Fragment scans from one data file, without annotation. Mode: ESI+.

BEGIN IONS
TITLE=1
523.4 999
524.1 999
524.5 500
666.5 500
734.9 500
760.9 999
782.5 999
END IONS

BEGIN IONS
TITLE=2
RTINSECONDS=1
760.7 999
END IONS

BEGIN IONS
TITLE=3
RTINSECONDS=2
800.9 999
END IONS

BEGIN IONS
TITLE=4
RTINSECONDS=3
759.4 999
787.3 999
END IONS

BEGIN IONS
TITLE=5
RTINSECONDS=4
454.6 999
520.0 333
775.9 666
790.2 666
END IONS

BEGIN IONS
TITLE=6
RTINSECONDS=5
731.8 333
757.4 333
810.2 666
814.7 999
END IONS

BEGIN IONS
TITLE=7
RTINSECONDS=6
445.1 500
772.7 999
786.8 500
849.0 500
END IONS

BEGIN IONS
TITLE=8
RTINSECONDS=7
732.3 999
745.8 333
800.8 666
809.8 666
END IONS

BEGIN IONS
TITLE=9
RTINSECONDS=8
638.6 500
758.9 999
759.4 500
762.7 999
END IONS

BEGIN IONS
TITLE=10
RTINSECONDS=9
574.7 500
732.8 500
758.8 999
774.9 999
788.7 999
811.5 500
END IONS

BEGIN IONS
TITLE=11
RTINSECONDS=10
759.9 999
787.7 500
815.8 999
END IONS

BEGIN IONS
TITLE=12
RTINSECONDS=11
732.6 333
774.6 666
809.7 999
846.8 666
END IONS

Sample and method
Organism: Homo sapiens
Instrument: ABI Sciex 5500 QTrap
Preparation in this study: Serum (50 µL) spiked with internal standards, chloroform/water liquid-liquid extraction, organic phase dried and reconstituted in methanol; LC-MS/MS MRM on ABI Sciex 5500 QTrap.
Clinical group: sepsis-induced direct ARDS
Material: serum
Sample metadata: factor: pARDS
Dataset: Targeted metabolomics for ARDS
